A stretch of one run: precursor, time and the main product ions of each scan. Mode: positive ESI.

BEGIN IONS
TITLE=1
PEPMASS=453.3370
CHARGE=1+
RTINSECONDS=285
121.102 100
95.086 98
147.117 98
159.117 96
133.102 96
119.086 95
107.086 92
109.102 86
145.102 85
173.133 82
161.133 78
187.148 73
81.071 72
185.133 64
157.102 62
175.149 61
201.164 61
199.148 58
105.071 56
135.117 52
189.164 49
171.117 48
93.071 48
131.086 41
149.133 39
69.071 38
135.081 35
197.133 35
393.280 35
217.159 34
205.160 33
203.144 31
227.180 30
149.097 29
123.081 28
143.086 28
END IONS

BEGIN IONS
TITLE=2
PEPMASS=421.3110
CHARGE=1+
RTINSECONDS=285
135.081 100
203.144 97
161.133 94
159.117 75
145.102 73
147.117 52
119.086 52
133.102 47
217.159 43
175.148 42
185.133 41
149.097 40
173.133 39
175.112 39
121.102 38
95.086 36
157.102 32
107.086 32
105.071 30
109.102 30
199.149 29
187.149 29
161.096 28
189.128 24
137.097 23
135.117 23
81.071 22
171.117 22
93.071 21
131.086 20
205.160 20
215.144 18
201.128 18
149.133 17
91.055 15
189.164 15
END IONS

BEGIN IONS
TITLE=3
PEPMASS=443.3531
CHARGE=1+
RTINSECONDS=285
95.086 100
135.117 83
121.102 81
109.102 78
81.071 72
147.118 60
159.118 57
133.102 56
191.180 55
107.086 55
119.086 53
221.154 49
161.133 46
123.117 44
137.133 43
175.149 42
149.133 40
93.071 38
177.128 37
189.164 35
163.113 34
145.102 34
187.149 33
173.133 32
105.071 30
69.071 28
163.149 28
425.345 28
235.170 27
443.354 27
131.086 20
201.164 19
157.101 17
203.144 16
203.180 16
83.086 15
END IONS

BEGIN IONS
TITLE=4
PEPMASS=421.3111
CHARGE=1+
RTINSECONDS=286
161.133 100
135.081 93
203.143 87
159.117 69
145.101 62
119.086 59
147.117 47
133.102 47
95.086 44
121.102 42
185.133 42
175.148 41
173.133 40
105.070 38
217.159 37
107.086 37
175.112 34
149.096 34
109.102 34
157.101 31
199.148 30
187.149 27
81.071 26
161.097 26
135.117 24
171.117 23
131.086 23
149.133 22
93.070 22
189.128 22
204.147 21
137.096 20
162.136 17
205.159 16
91.055 15
213.164 15
END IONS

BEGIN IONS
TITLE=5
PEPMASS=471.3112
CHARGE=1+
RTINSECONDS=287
393.280 100
63.996 24
394.283 23
95.086 23
121.102 20
109.102 19
107.086 19
411.290 18
133.102 17
159.117 16
81.071 16
147.117 15
119.086 14
161.133 13
189.164 13
135.117 13
203.143 13
145.101 13
187.149 12
173.133 11
123.117 11
199.148 11
175.149 11
111.045 11
135.081 11
471.310 10
93.071 10
105.071 10
189.128 10
187.112 9
453.299 9
149.096 9
69.071 8
175.113 8
185.133 8
157.102 8
END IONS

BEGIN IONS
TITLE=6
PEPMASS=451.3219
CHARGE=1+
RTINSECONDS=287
159.117 100
233.154 82
173.133 47
187.149 42
135.081 41
133.102 26
145.102 22
175.112 21
121.102 21
119.086 21
147.117 20
95.086 20
107.086 19
203.144 18
161.133 18
109.102 17
149.097 15
135.117 15
205.160 14
161.097 14
105.071 14
185.133 14
157.102 14
171.117 13
201.165 11
189.128 11
175.148 11
81.071 11
217.159 10
189.164 10
234.158 10
131.086 10
160.121 9
247.170 8
199.149 8
137.097 7
END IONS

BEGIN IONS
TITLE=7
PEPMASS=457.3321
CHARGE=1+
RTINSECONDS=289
95.086 100
457.332 99
121.102 80
135.117 79
107.086 74
133.101 70
109.102 65
147.117 65
81.070 57
64.020 56
119.086 55
249.149 52
159.117 46
203.143 46
93.070 45
161.133 41
145.101 41
173.132 40
203.180 39
189.128 39
191.180 39
175.148 38
123.117 38
69.071 34
201.163 32
105.070 32
189.164 32
131.086 31
187.149 29
149.133 28
231.138 27
185.132 25
171.117 24
175.112 20
439.320 19
123.081 19
END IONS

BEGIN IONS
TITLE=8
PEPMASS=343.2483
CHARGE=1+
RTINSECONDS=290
83.086 100
69.071 94
95.086 92
81.070 86
121.102 75
135.117 69
97.102 67
109.102 64
67.055 55
57.071 55
57.034 52
149.133 51
71.086 42
107.086 38
93.070 38
97.065 37
123.117 36
205.195 34
55.055 33
111.081 32
125.096 32
139.112 31
85.102 22
153.127 22
111.117 18
133.101 18
163.148 17
79.055 16
167.143 13
223.206 12
101.060 10
85.065 9
83.050 8
125.133 8
115.076 8
71.050 7
END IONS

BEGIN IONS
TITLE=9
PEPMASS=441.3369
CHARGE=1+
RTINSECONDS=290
95.086 100
109.102 80
121.102 74
107.086 66
133.101 60
161.133 59
119.086 55
173.133 53
81.071 52
159.117 52
135.117 51
147.117 49
64.070 47
441.337 44
145.101 43
95.050 41
187.148 40
175.149 39
189.164 39
123.117 35
93.070 35
163.149 33
177.164 29
201.164 29
163.112 26
149.133 25
137.133 24
131.086 23
205.159 23
105.070 23
203.143 23
171.117 21
69.070 19
175.112 19
191.180 19
157.101 19
END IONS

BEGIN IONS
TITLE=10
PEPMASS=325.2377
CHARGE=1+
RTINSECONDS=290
95.086 100
81.071 92
83.086 83
69.071 73
121.102 72
109.102 71
135.117 70
67.055 55
97.102 52
149.133 50
57.071 43
123.117 39
107.086 35
205.195 34
71.086 30
97.065 30
93.071 30
55.055 29
125.097 28
111.081 24
139.112 23
325.238 22
153.128 21
133.102 19
223.206 18
111.117 17
85.102 17
163.149 17
167.143 14
79.055 12
85.066 9
251.201 8
287.223 8
101.060 8
115.076 7
99.081 7
END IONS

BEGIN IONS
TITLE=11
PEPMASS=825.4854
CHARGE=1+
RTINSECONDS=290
825.487 100
504.281 58
618.359 25
797.492 24
587.318 15
631.385 15
64.065 15
559.323 11
613.370 8
798.496 8
505.284 6
698.422 6
64.069 6
619.365 5
458.277 5
632.379 2
514.305 2
END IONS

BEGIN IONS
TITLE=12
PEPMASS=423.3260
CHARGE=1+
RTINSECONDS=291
185.133 100
187.148 43
143.086 41
107.086 33
95.086 32
121.102 30
173.133 27
133.102 27
199.148 26
109.102 26
145.102 25
81.071 25
119.086 24
159.117 23
147.117 22
157.101 22
161.133 21
69.071 19
64.069 18
135.117 18
423.326 17
201.164 16
105.071 16
171.117 16
131.086 16
93.070 14
83.086 14
97.102 13
123.117 13
175.148 13
149.133 12
197.133 12
213.165 11
189.164 10
163.148 10
186.136 9
END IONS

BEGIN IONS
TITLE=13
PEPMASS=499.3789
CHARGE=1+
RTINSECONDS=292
175.148 100
147.117 90
133.101 79
187.148 74
145.102 70
119.086 70
161.133 66
95.086 61
121.102 60
189.164 60
107.086 56
173.133 56
135.117 54
109.102 53
81.071 47
159.117 47
171.117 45
199.149 45
69.071 41
157.101 40
185.133 40
217.159 37
97.102 35
93.071 35
105.070 35
131.086 33
201.164 31
149.132 30
83.086 28
163.148 26
175.112 25
189.128 25
161.096 25
177.128 24
125.096 22
163.112 21
END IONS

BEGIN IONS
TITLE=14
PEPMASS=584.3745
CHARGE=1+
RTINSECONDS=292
584.374 100
404.332 11
64.065 2
405.337 1
163.039 1
END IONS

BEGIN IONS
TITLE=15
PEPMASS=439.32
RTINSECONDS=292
95.086 100
161.133 87
107.086 83
159.117 79
133.101 72
109.102 71
121.102 68
119.086 67
81.070 64
147.117 62
135.117 61
187.148 57
189.164 55
145.101 53
173.133 47
175.148 43
439.322 40
199.149 39
185.133 37
149.133 36
69.071 36
123.117 36
93.070 34
105.070 34
201.164 33
203.144 32
135.081 31
157.101 30
131.085 28
213.164 27
191.180 27
149.097 25
163.148 25
83.086 24
217.159 23
171.117 22
END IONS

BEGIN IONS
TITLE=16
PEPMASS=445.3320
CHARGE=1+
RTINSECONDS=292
95.086 100
121.102 78
109.102 68
107.086 63
135.117 50
81.071 49
149.133 45
147.117 41
161.133 41
177.164 40
133.102 37
93.070 35
119.086 30
123.117 30
159.117 30
137.133 28
175.149 28
145.101 28
127.112 21
203.180 19
163.148 19
69.071 19
173.133 17
64.041 17
64.037 16
83.086 15
189.128 15
67.055 15
185.133 15
187.148 14
189.164 14
137.096 14
105.070 13
55.055 12
97.102 12
79.055 12
END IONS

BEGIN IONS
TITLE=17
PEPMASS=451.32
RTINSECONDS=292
231.138 100
185.133 40
159.117 26
199.149 20
245.154 18
95.086 16
121.102 16
133.101 15
107.086 15
119.086 15
145.101 15
109.102 14
213.128 13
173.133 12
147.117 12
232.142 11
187.148 11
135.117 10
81.071 10
171.117 10
201.164 9
157.101 9
215.144 9
161.133 9
163.112 9
123.117 8
131.086 8
143.086 8
227.144 8
105.070 8
205.159 7
135.080 7
203.144 7
189.091 7
175.076 7
433.311 6
END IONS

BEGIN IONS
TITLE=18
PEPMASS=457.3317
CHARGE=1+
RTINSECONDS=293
95.086 100
109.102 90
107.086 86
121.102 83
133.102 75
81.071 70
119.086 70
147.117 69
159.118 69
187.149 61
135.117 60
64.094 56
161.133 55
173.133 54
145.102 51
149.133 50
189.164 46
105.070 41
93.071 41
201.165 40
123.117 39
185.133 36
163.149 36
175.149 32
137.097 30
171.118 29
205.159 28
157.102 28
199.149 27
137.133 27
203.143 26
177.164 26
69.071 25
191.180 24
175.112 24
131.086 23
END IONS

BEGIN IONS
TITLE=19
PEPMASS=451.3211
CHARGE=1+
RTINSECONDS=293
231.138 100
185.133 50
159.117 36
107.086 27
121.101 27
232.141 26
95.086 26
119.086 26
145.101 24
199.148 23
133.101 21
187.148 21
109.102 20
173.133 20
245.154 20
135.117 18
147.117 18
157.101 17
171.117 16
201.164 15
161.133 15
213.127 15
105.070 14
81.070 13
131.086 13
93.070 12
205.159 12
186.136 12
123.117 11
163.112 11
175.148 11
135.081 10
143.086 10
175.076 10
189.164 10
149.133 9
END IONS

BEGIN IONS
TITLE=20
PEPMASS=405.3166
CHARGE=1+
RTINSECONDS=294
109.102 100
405.315 98
133.102 81
95.086 77
199.148 61
159.117 57
107.086 57
119.086 56
145.101 55
121.102 54
187.148 53
81.071 52
161.133 50
185.133 50
69.071 49
147.117 47
201.164 43
173.133 42
171.117 38
197.132 35
213.164 34
175.149 34
157.101 34
105.070 32
135.117 29
183.117 28
131.086 28
93.070 27
211.148 27
253.196 25
143.086 22
123.117 22
225.164 22
267.211 21
63.968 20
363.268 19
END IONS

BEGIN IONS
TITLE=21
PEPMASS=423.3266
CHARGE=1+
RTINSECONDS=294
95.086 100
107.086 77
121.102 71
109.102 71
133.101 70
81.071 70
145.101 68
159.117 67
69.071 63
423.326 62
187.148 60
147.117 55
119.086 54
173.132 53
135.117 53
64.019 53
161.133 52
199.148 50
135.081 46
93.070 44
105.070 41
405.315 41
175.149 40
185.133 39
157.101 37
201.164 36
205.159 36
203.143 35
189.164 34
123.117 34
131.086 29
97.065 29
171.117 29
177.128 28
149.133 27
83.086 22
END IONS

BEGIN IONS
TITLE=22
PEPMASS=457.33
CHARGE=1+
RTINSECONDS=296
95.086 100
121.101 97
135.117 78
109.101 77
119.085 76
81.070 73
107.086 68
133.101 63
147.117 62
159.116 59
149.096 50
145.101 50
161.133 48
191.179 48
123.117 48
201.164 44
93.070 42
175.148 40
149.132 39
163.148 38
173.132 38
189.164 38
105.070 37
187.148 36
189.127 28
175.112 27
203.179 26
69.070 25
203.143 25
163.112 24
137.133 24
215.179 23
137.096 23
185.132 23
131.085 21
157.101 21
END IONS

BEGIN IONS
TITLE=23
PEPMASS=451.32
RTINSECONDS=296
133.101 100
159.117 90
107.086 80
185.132 76
121.101 74
119.086 70
171.117 69
109.101 68
145.101 64
157.101 63
173.132 62
95.086 61
187.148 59
231.138 56
147.117 50
135.080 49
199.148 49
161.133 47
205.158 46
245.153 46
163.111 43
81.070 40
131.086 39
93.070 39
135.116 37
105.070 36
201.163 36
233.153 34
175.148 33
189.163 32
197.132 31
143.085 28
123.117 27
183.117 27
175.112 26
177.128 26
END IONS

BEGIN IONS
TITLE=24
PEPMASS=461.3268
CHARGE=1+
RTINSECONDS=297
153.055 100
191.180 23
109.102 10
95.086 10
425.306 10
135.117 10
121.101 10
119.086 8
107.086 6
64.035 6
167.071 6
149.133 5
123.117 5
443.317 5
81.070 5
154.058 5
163.149 5
189.164 4
147.117 4
161.133 4
159.117 4
133.101 3
217.195 3
173.133 3
93.070 3
END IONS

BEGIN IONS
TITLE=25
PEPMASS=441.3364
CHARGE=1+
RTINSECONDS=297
95.086 100
107.086 82
121.101 72
109.101 61
133.101 56
135.117 54
147.117 52
81.070 50
159.117 50
119.086 49
161.133 47
189.164 41
123.117 40
93.070 35
137.133 35
145.101 34
187.148 34
203.179 29
105.070 29
175.149 29
149.132 27
69.071 27
137.096 27
191.180 26
199.148 25
173.132 24
163.148 21
201.164 19
83.086 18
171.117 17
157.101 17
131.086 16
185.133 16
177.128 15
135.081 14
163.112 14
END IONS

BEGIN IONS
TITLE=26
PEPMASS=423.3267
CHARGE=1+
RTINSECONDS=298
161.133 100
203.143 92
159.117 74
95.086 68
121.102 59
119.086 54
173.133 53
175.148 53
109.102 50
133.101 50
107.086 50
147.117 47
145.101 45
135.117 45
185.133 38
187.148 38
81.071 36
199.149 36
201.164 33
149.133 32
217.159 32
189.164 30
105.070 26
123.117 25
157.101 25
63.988 24
93.070 23
171.117 23
163.148 22
163.112 22
423.324 21
69.071 20
131.086 20
215.180 20
205.159 18
191.180 18
END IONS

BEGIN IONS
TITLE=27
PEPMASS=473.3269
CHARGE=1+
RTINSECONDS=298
395.295 100
95.086 20
396.298 20
107.086 16
109.102 14
121.102 12
81.071 11
133.101 11
111.044 11
147.117 10
123.117 9
137.133 9
159.117 9
193.123 9
145.101 8
173.133 8
187.149 8
185.133 8
135.117 8
119.086 8
161.133 7
165.128 7
437.302 6
171.117 6
93.070 6
149.133 6
149.096 6
175.148 6
165.091 6
473.328 5
455.314 5
105.070 4
201.163 4
213.164 4
175.111 4
97.102 4
END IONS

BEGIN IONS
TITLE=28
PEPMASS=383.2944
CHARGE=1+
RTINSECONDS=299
163.112 100
145.101 41
119.086 33
177.127 30
383.294 29
95.086 28
109.101 25
133.101 24
159.117 22
121.101 22
135.117 21
107.086 21
137.096 20
93.070 19
81.070 17
161.096 15
147.117 15
105.070 15
161.132 15
149.133 14
149.096 12
365.283 11
189.163 11
187.148 11
163.148 11
107.049 10
123.117 10
109.065 9
91.055 9
175.148 8
64.023 8
175.112 8
173.132 7
95.050 7
121.065 7
151.112 7
END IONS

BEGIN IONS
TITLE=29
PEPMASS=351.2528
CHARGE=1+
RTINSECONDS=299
259.206 100
147.117 90
133.101 85
93.071 81
119.086 81
135.117 78
95.086 72
107.086 70
121.102 66
161.133 65
81.071 60
105.070 60
159.117 48
79.055 48
145.102 47
149.133 42
91.055 42
67.055 41
171.117 32
109.102 31
185.133 31
173.133 30
131.086 29
175.148 26
241.196 24
199.149 23
157.102 23
69.071 22
143.086 18
137.133 18
64.065 17
117.070 16
55.055 16
64.061 15
213.165 14
123.117 12
END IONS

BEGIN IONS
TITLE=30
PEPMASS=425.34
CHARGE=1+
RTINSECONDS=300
95.086 100
107.086 63
135.117 63
121.102 61
81.071 60
161.133 59
159.117 57
133.102 56
191.180 55
109.102 54
147.117 51
149.133 50
119.086 48
137.133 44
189.164 39
175.149 38
177.128 37
105.071 36
145.102 34
235.170 34
93.071 34
123.118 32
163.113 30
173.133 25
64.057 25
157.102 25
221.154 24
199.149 23
69.071 22
217.159 20
203.144 19
131.086 19
185.133 18
187.149 17
201.165 17
83.086 17
END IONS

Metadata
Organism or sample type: Euphorbiaceae
MS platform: Q-Exactive Plus
Study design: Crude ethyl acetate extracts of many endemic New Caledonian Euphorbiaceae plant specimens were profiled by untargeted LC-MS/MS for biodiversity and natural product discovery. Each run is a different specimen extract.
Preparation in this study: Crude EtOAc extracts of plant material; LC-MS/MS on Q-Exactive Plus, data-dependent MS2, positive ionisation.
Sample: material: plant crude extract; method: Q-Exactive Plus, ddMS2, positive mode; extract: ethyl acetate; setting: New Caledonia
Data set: New Caledonian Euphorbiaceae part2
